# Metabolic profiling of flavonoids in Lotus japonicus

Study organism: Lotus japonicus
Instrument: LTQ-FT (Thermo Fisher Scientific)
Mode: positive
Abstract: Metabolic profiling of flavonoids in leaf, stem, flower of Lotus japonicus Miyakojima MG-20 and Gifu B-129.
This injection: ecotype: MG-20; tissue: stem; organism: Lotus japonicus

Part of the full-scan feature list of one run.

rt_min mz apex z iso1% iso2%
43.68 224.1838 2.7e3 - - -
43.73 294.2640 2.8e4 - - -
43.73 1157.5360 2.8e4 1 52 -
43.73 567.7777 1.5e4 - - -
43.73 552.3547 9.9e3 - - -
43.73 1106.5472 8.1e3 - - -
43.73 236.1838 7.5e3 - - -
43.73 1124.5472 4.9e3 - - -
43.78 405.2085 1.9e4 - - -
43.78 1135.5128 1.5e4 - - -
43.78 270.1405 5.4e3 - - -
43.78 810.3761 4.7e3 - - -
43.82 538.7754 2.3e4 - - -
43.82 1121.5355 1.9e4 1 78 -
43.82 811.3962 1.0e4 - - -
43.82 538.7641 7.6e3 2 78 -
43.90 570.8274 1.1e4 - - -
43.90 613.3214 9.1e3 - - -
43.90 391.2845 7.3e3 - - -
43.90 1079.5148 5.5e3 - - -
43.96 611.7870 1.2e4 - - -
43.96 812.4211 8.6e3 - - -
43.96 375.2307 5.1e3 - - -
44.00 626.2201 2.2e4 - - -
44.00 1118.6820 1.6e4 1 70 -
44.00 767.2556 1.3e4 - - -
44.00 405.7103 8.2e3 - - -
44.00 1124.8089 4.4e3 - - -
44.06 1146.7543 2.5e4 - - -
44.06 1103.6625 9.2e3 - - -
44.06 308.0008 8.6e3 - - -
44.12 378.0300 2.6e4 - - -
44.12 1247.6072 1.7e4 - - -
44.12 249.2035 1.4e4 - - -
44.12 561.8662 5.1e3 - - -
44.19 1045.3346 2.8e4 1 59 -
44.19 661.8007 1.9e4 2 69 -
44.19 1324.1247 1.5e4 - - -
44.27 1079.5548 2.7e4 - - -
44.27 797.4687 1.8e4 - - -
